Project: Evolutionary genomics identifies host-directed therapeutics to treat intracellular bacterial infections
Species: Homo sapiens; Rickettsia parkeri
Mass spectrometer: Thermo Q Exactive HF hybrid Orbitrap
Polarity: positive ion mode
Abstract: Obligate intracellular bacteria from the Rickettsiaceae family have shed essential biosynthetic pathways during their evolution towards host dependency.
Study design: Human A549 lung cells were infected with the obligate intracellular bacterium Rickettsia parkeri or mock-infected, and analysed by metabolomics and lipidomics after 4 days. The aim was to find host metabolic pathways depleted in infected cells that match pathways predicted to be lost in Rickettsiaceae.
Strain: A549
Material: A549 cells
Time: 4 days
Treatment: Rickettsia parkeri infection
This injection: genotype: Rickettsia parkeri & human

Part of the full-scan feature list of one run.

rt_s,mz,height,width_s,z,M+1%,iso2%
538,83.060,4.7e5,19,-,-,-
538,61.040,8.0e5,66,-,-,-
538,195.003,8.1e5,3,-,-,-
538,345.035,3.2e5,3,-,-,-
538,716.065,2.7e5,3,-,-,-
538,716.733,2.4e5,4,-,-,-
538,190.047,2.3e5,5,-,-,-
539,98.984,2.7e6,3,-,-,-
539,203.159,1.2e6,5,-,-,-
539,712.049,6.1e5,2,3,86,-
539,634.608,5.4e5,2,-,-,-
539,634.357,5.3e5,3,2,46,-
539,124.087,5.2e5,8,-,-,-
539,367.121,4.4e5,3,-,-,-
539,251.123,4.2e5,3,-,-,-
539,845.139,4.1e5,2,3,90,-
539,373.256,4.0e5,4,-,-,-
539,416.229,3.9e5,3,2,46,-
539,130.159,3.8e5,13,-,-,-
539,830.992,3.6e5,3,2,96,-
539,362.166,3.1e5,4,-,-,-
539,634.106,3.0e5,3,-,-,-
539,244.119,2.8e5,3,-,-,-
539,140.011,2.6e5,3,-,-,-
539,203.171,2.4e5,5,-,-,-
539,321.676,4.4e5,4,2,45,-
539,542.066,3.8e5,2,-,-,-
539,323.145,3.6e5,3,-,-,-
539,203.205,2.5e5,3,-,-,-
540,133.061,2.1e6,3,1,4,-
540,370.052,1.0e6,3,-,-,-
540,64.016,5.8e5,7,-,-,-
540,695.133,5.7e5,2,1,29,-
540,87.016,2.7e5,5,-,-,-
540,76.039,2.6e5,5,-,-,-
540,136.062,1.1e6,11,-,-,-
540,608.256,3.6e5,3,1,23,-
540,732.748,3.4e5,4,3,165,-
540,585.295,3.0e5,4,1,37,-
541,345.224,2.3e6,3,1,14,-
541,93.074,1.8e6,20,-,-,-
541,177.087,1.6e6,6,-,-,-
541,741.658,1.6e6,4,1,50,-
541,249.108,1.2e6,3,1,12,-
541,655.154,1.1e6,4,-,-,-
541,375.206,2.6e5,5,-,-,-
541,156.126,2.5e5,5,-,-,-
541,742.159,2.4e6,3,-,-,-
541,741.909,2.3e6,4,2,69,-
541,326.182,8.1e5,3,-,-,-
541,635.361,5.9e5,4,2,75,-
541,77.039,3.9e5,5,-,-,-
541,420.197,2.9e5,3,-,-,-
541,174.160,2.4e5,5,-,-,-
542,179.048,2.4e6,5,1,7,-
542,233.059,1.2e6,3,-,-,-
542,162.022,6.5e5,3,-,-,-
542,868.410,4.8e5,3,3,83,-
542,343.234,3.7e5,2,-,-,-
542,361.171,3.5e5,3,-,-,-
542,335.703,3.4e5,3,-,-,-
542,146.165,3.3e5,4,-,-,-
542,536.299,3.1e5,4,2,46,-
542,76.022,2.7e5,2,-,-,-
542,816.774,2.6e5,3,-,-,-
542,77.274,2.5e5,4,-,-,-
542,371.240,7.7e5,7,1,18,-
542,799.448,4.2e5,3,2,65,-
542,214.105,3.2e5,6,-,-,-
542,77.272,3.1e5,3,-,-,-
542,290.080,3.1e5,5,-,-,-
542,245.059,2.6e5,3,-,-,-
542,376.706,2.5e5,3,-,-,-
543,503.273,2.8e6,3,2,54,-
543,77.022,2.3e6,3,-,-,-
543,626.362,1.3e6,3,1,39,-
543,628.825,1.0e6,5,2,68,-
543,637.157,6.4e5,3,1,27,-
543,816.441,3.8e5,6,-,-,-
543,331.234,3.4e5,3,-,-,-
543,363.187,3.0e5,3,-,-,-
543,719.424,2.9e5,3,2,61,-
543,656.157,2.9e5,3,-,-,-
543,291.064,2.7e5,4,-,-,-
543,61.870,2.4e5,3,-,-,-
543,142.032,2.4e5,5,-,-,-
543,68.351,2.3e5,3,-,-,-
543,204.147,2.8e6,3,-,-,-
543,100.076,2.1e6,3,-,-,-
543,313.684,1.1e6,4,2,45,-
543,345.249,1.1e6,3,1,14,-
543,158.129,6.0e5,3,-,-,-
543,375.223,2.8e5,4,-,-,-
544,375.235,3.2e5,3,-,-,-
544,214.033,2.5e5,10,-,-,-
544,279.168,2.7e6,3,2,28,-
544,251.069,2.6e6,3,1,10,7
544,171.149,2.4e6,4,1,9,-
544,557.341,1.4e6,3,1,24,-
544,632.127,7.0e5,3,1,19,-
544,664.341,5.9e5,3,1,41,-
544,189.173,4.7e5,4,-,-,-
544,408.197,4.7e5,2,-,-,-
544,259.086,3.6e5,3,-,-,-
544,91.054,2.5e5,8,-,-,-
545,168.990,2.6e6,5,-,-,-
545,248.124,2.0e6,3,-,-,-
545,447.172,1.1e6,3,1,20,-
545,288.228,2.5e6,3,1,18,-
545,342.069,1.2e6,5,1,12,-
545,186.016,4.6e5,5,-,-,-
546,97.028,8.0e5,5,-,-,-
546,150.979,6.1e5,5,-,-,-
546,463.747,6.0e5,5,2,47,-
546,403.230,2.9e5,3,-,-,-
546,420.197,2.9e5,3,-,-,-
546,351.158,2.6e5,4,-,-,-
546,493.025,8.9e5,4,1,17,-
546,214.101,5.5e5,3,-,-,-
546,141.959,2.8e5,25,-,-,-
546,74.096,1.1e6,12,-,-,-
546,77.039,4.2e5,5,-,-,-
546,406.734,3.4e5,7,-,-,-
546,214.074,3.0e5,3,-,-,-
546,510.052,2.5e5,3,-,-,-
547,214.102,6.0e5,2,-,-,-
547,199.131,5.1e5,5,2,26,-
547,649.079,2.9e5,3,-,-,-
547,298.096,2.5e5,4,-,-,-
547,205.082,2.3e6,3,1,8,-
547,249.108,1.1e6,2,1,13,-
547,235.092,8.7e5,3,-,-,-
547,284.080,2.5e5,4,-,-,-
548,114.066,1.6e6,28,-,-,-
548,106.086,1.4e6,8,-,-,-
548,406.232,6.8e5,9,-,-,-
548,186.124,6.4e5,3,2,19,-
548,449.224,6.0e5,3,1,24,-
548,347.025,5.3e5,5,1,19,-
548,331.234,3.7e5,3,-,-,-
548,515.007,3.1e5,4,-,-,-
548,84.044,2.6e5,5,-,-,-
548,341.740,2.5e5,5,-,-,-
548,100.076,2.1e6,15,-,-,-
548,187.071,6.8e5,2,-,-,-
548,288.119,6.0e5,2,-,-,-
548,198.089,5.6e5,5,-,-,-
548,309.129,4.7e5,4,-,-,-
548,255.145,4.6e5,2,-,-,-
548,332.145,4.4e5,2,-,-,-
548,242.077,4.3e5,2,-,-,-
548,186.087,4.2e5,2,-,-,-
548,645.393,4.1e5,2,1,38,-
548,220.082,4.0e5,2,-,-,-
548,317.218,3.9e5,5,-,-,-
548,266.123,3.7e5,4,-,-,-
548,425.250,2.6e5,2,2,35,-
548,391.182,2.5e5,1,-,-,-
549,252.108,2.0e6,2,-,-,-
549,207.098,1.5e6,4,-,-,-
549,454.182,8.7e5,2,1,23,-
549,196.073,3.6e5,2,-,-,-
549,347.229,5.5e5,2,-,-,-
549,227.033,2.6e5,2,-,-,-
549,184.985,2.4e5,6,-,-,-
549,531.136,1.1e6,2,-,-,-
549,375.224,1.0e6,2,-,-,-
550,156.042,2.1e6,3,-,-,-
550,91.783,1.5e6,2,-,-,-
550,91.785,1.0e6,2,-,-,-
550,180.159,4.6e5,66,-,-,-
550,184.777,2.2e6,2,-,-,-
550,183.373,2.1e6,2,-,-,-
550,116.034,1.9e6,2,-,-,-
550,77.039,5.9e5,4,-,-,-
550,71.073,2.5e5,3,-,-,-
551,414.092,2.4e6,2,-,-,-
551,74.024,8.3e5,3,-,-,-
551,508.109,8.2e5,3,-,-,-
551,104.107,8.0e5,3,-,-,-
551,231.026,7.5e5,4,-,-,-
551,80.974,2.7e5,3,-,-,-
551,323.200,1.8e6,2,-,-,-
551,364.064,4.7e5,4,-,-,-
551,626.387,4.6e5,5,2,80,-
551,214.647,3.6e5,4,-,-,-
551,271.074,5.7e5,22,-,-,-
551,706.707,5.2e5,2,3,83,-
551,309.128,3.2e5,3,-,-,-
552,163.071,1.3e6,2,-,-,-
552,474.292,1.0e6,3,1,33,-
552,276.119,7.1e5,2,-,-,-
552,274.187,6.6e5,2,-,-,-
552,304.032,6.4e5,4,-,-,-
552,144.982,6.3e5,21,-,-,-
552,116.011,5.1e5,7,-,-,-
553,140.011,5.0e5,5,-,-,-
553,148.060,2.9e5,21,-,-,-
553,328.696,1.6e6,3,2,33,-
553,249.054,9.9e5,13,-,-,-
553,277.103,7.5e5,3,-,-,-
553,204.098,6.3e5,2,-,-,-
553,319.140,5.9e5,2,-,-,-
553,428.036,5.8e5,14,-,-,-
553,380.235,3.0e5,2,-,-,-
553,834.417,2.7e5,2,3,106,-
553,350.058,2.4e5,4,-,-,-
553,255.145,1.6e6,2,-,-,-
553,214.106,3.1e5,5,-,-,-
554,77.039,5.3e5,9,-,-,-
554,189.135,4.3e5,3,-,-,-
554,214.031,2.7e5,6,-,-,-
554,175.144,9.4e5,3,-,-,-
554,196.961,9.3e5,7,-,-,-
554,343.203,8.2e5,3,2,37,-
554,191.066,8.0e5,3,-,-,-
554,190.082,5.6e5,3,-,-,-
554,250.153,3.5e5,3,-,-,-
554,154.017,3.2e5,3,-,-,-
554,717.872,2.4e5,2,-,-,-
555,349.054,1.8e6,4,-,-,-
555,172.121,8.0e5,5,2,13,-
555,343.234,7.1e5,4,-,-,-
555,331.209,4.0e5,3,-,-,-
555,137.046,3.8e5,4,-,-,-
555,278.153,3.6e5,2,-,-,-
555,629.036,3.5e5,3,3,127,-
555,142.948,3.1e5,3,-,-,-
555,472.280,1.3e6,3,-,-,-
555,338.182,1.2e6,3,1,17,-
555,472.029,1.1e6,3,2,84,-
555,211.038,9.0e5,3,-,-,-
555,276.119,6.9e5,3,-,-,-
555,351.201,4.0e5,3,-,-,-
555,146.980,3.7e5,15,-,-,-
556,472.781,3.4e5,3,-,-,-
556,629.705,3.0e5,2,-,-,-
556,569.329,6.8e5,3,1,29,-
556,553.282,5.3e5,3,2,64,-
556,130.086,4.1e5,3,-,-,-
556,263.052,4.1e5,4,-,-,-
556,190.157,2.6e5,2,-,-,-
556,84.081,2.5e5,4,-,-,-
556,227.114,2.5e5,3,-,-,-
556,235.092,9.9e5,3,-,-,-
556,123.594,8.1e5,3,-,-,-
556,450.263,3.6e5,3,2,41,-
556,329.679,2.9e5,5,2,41,-
558,97.028,1.2e6,3,-,-,-
558,317.218,2.6e5,6,-,-,-
558,262.103,7.5e5,2,-,-,-
558,163.071,6.3e5,2,-,-,-
558,234.108,5.9e5,4,-,-,-
558,324.701,5.5e5,3,2,25,-
558,534.940,4.9e5,3,-,-,-
558,204.098,4.8e5,2,-,-,-
558,213.016,4.6e5,4,-,-,-
558,248.053,4.1e5,3,-,-,-
558,185.116,3.9e5,7,-,-,-
558,288.176,4.7e5,3,2,54,-
558,303.203,4.2e5,3,-,-,-
558,187.000,2.8e5,10,-,-,-
559,74.096,1.1e6,9,-,-,-
559,157.135,6.6e5,3,-,-,-
559,760.431,4.6e5,6,-,-,-
559,356.192,4.0e5,3,-,-,-
559,676.272,3.9e5,5,-,-,-
559,785.049,2.7e5,2,-,-,-
559,731.631,2.7e5,2,-,-,-
559,238.092,1.1e6,3,1,11,-
559,292.102,5.5e5,8,-,-,-
559,535.275,4.5e5,5,3,62,-
559,785.175,3.0e5,5,-,-,-
559,106.050,2.9e5,3,-,-,-
559,475.287,2.7e5,3,-,-,-
559,676.050,2.7e5,4,-,-,-
559,869.063,2.5e5,6,-,-,-
559,214.105,2.4e5,3,-,-,-
560,310.176,5.7e5,3,1,14,-
560,761.057,3.4e5,4,-,-,-
560,883.202,3.2e5,2,-,-,-
560,760.681,8.2e5,3,-,-,-
560,301.152,4.8e5,3,-,-,-
560,681.007,3.3e5,4,3,123,-
560,868.775,2.6e5,4,-,-,-
561,263.087,9.9e5,3,1,12,-
561,760.556,7.5e5,3,-,-,-
561,275.135,6.0e5,3,-,-,-
561,760.931,5.1e5,4,-,-,-
561,688.888,4.6e5,3,2,89,-
561,389.214,3.9e5,3,-,-,-
561,869.205,3.8e5,3,-,-,-
561,760.805,3.8e5,4,-,-,-
561,207.639,3.0e5,3,-,-,-
561,676.682,2.8e5,5,3,131,-
561,233.059,1.2e6,3,-,-,-
561,467.764,6.2e5,3,2,60,-
561,213.639,5.2e5,3,2,29,-
561,772.928,4.0e5,5,-,-,-
561,784.924,2.3e5,4,-,-,-
561,255.064,6.5e5,2,-,-,-
561,863.738,3.7e5,2,3,91,-
561,785.299,2.7e5,3,-,-,-
561,215.048,2.4e5,5,-,-,-
561,760.305,2.3e5,5,-,-,-
562,309.129,1.6e6,3,1,11,-
562,227.114,1.1e6,3,-,-,-
562,447.242,9.6e5,3,2,34,-
562,546.203,9.4e5,2,1,15,-
562,356.166,4.6e5,2,2,40,-
562,743.432,3.7e5,2,3,96,-
562,286.661,3.1e5,2,-,-,-
562,144.102,2.9e5,4,-,-,-
562,563.229,2.7e5,3,-,-,-
562,161.128,1.2e6,3,-,-,-
562,189.134,6.9e5,3,-,-,-
562,435.208,5.7e5,2,-,-,-
562,221.077,5.5e5,2,-,-,-
562,216.095,5.5e5,20,-,-,-
562,606.372,5.2e5,2,2,78,-
562,77.039,4.8e5,3,-,-,-
562,635.842,2.5e5,4,2,57,-
562,590.963,2.3e5,2,3,101,-
562,214.108,2.3e5,4,-,-,-
563,110.071,2.0e6,2,-,-,-
563,214.101,6.7e5,15,-,-,-
563,276.119,4.6e5,2,-,-,-
563,543.260,4.6e5,2,3,60,-
563,136.589,2.2e6,3,-,-,-
563,272.171,1.6e6,3,1,13,-
563,209.139,9.8e5,2,2,23,-
563,387.698,7.7e5,5,2,37,-
563,137.091,3.2e5,2,-,-,-
563,405.714,2.9e5,2,-,-,-
563,470.144,2.6e5,5,-,-,-
563,844.786,2.5e5,3,3,146,-
563,235.092,1.4e6,3,1,8,-
564,578.266,4.3e5,3,-,-,-
564,217.082,3.7e5,4,-,-,-
564,361.208,3.5e5,3,-,-,-
564,214.147,2.5e5,18,-,-,-
564,715.927,7.9e5,3,2,78,-
564,460.613,7.7e5,2,3,75,-
564,83.060,5.4e5,11,-,-,-
564,157.074,5.3e5,3,-,-,-
564,138.055,3.8e5,5,-,-,-
564,206.152,3.3e5,4,-,-,-
564,95.060,3.3e5,4,-,-,-
564,144.065,2.7e5,7,-,-,-
565,220.081,2.7e6,14,1,10,-
565,204.087,2.7e6,5,1,8,-
565,193.082,2.3e6,3,-,-,-
565,331.036,1.7e6,6,1,10,-
565,690.417,9.0e5,3,2,80,-
565,234.108,4.6e5,3,-,-,-
565,178.059,4.4e5,3,-,-,-
565,322.710,2.5e5,3,-,-,-
565,170.092,2.6e6,3,1,8,-
565,602.825,1.6e6,3,2,69,-
565,484.743,5.3e5,3,2,52,-
565,302.063,4.7e5,9,-,-,-
565,485.129,4.6e5,5,-,-,-
565,307.507,4.0e5,2,3,58,-
565,359.156,3.8e5,3,-,-,-
565,725.364,3.6e5,3,-,-,-
565,152.108,2.7e5,9,-,-,-
565,821.421,2.5e5,3,-,-,-
566,118.086,1.9e6,39,-,-,-
566,757.694,1.7e6,2,3,110,-
566,133.080,5.4e5,18,-,-,-
566,473.201,4.2e5,3,-,-,-
566,284.053,2.6e5,3,-,-,-
566,349.701,2.5e5,3,-,-,-
566,752.019,2.3e6,2,3,97,-
566,120.066,5.6e5,3,-,-,-
566,184.026,5.5e5,3,-,-,-
566,261.119,5.4e5,3,-,-,-
566,759.345,5.4e5,2,3,77,-
566,773.681,4.1e5,2,2,79,-
566,190.082,3.8e5,3,-,-,-
566,491.764,3.2e5,2,-,-,-
566,619.146,2.4e5,2,-,-,-
566,619.747,2.3e5,2,-,-,-
566,773.932,4.7e5,3,2,76,-
566,619.347,4.0e5,4,-,-,-
566,619.547,3.5e5,3,-,-,-
567,546.203,3.8e5,3,-,-,-
567,214.102,6.5e5,3,-,-,-
567,551.326,4.9e5,3,-,-,-
567,183.374,2.7e5,6,-,-,-
568,74.096,1.1e6,3,-,-,-
568,221.149,8.7e5,3,-,-,-
568,293.098,4.8e5,5,-,-,-
568,347.156,2.9e5,3,-,-,-
568,93.074,1.4e6,13,-,-,-
568,566.353,1.3e6,5,2,76,-
568,410.233,1.3e6,3,2,44,-
568,304.187,4.2e5,3,-,-,-
568,333.213,2.7e5,3,-,-,-
568,130.097,2.7e5,2,-,-,-
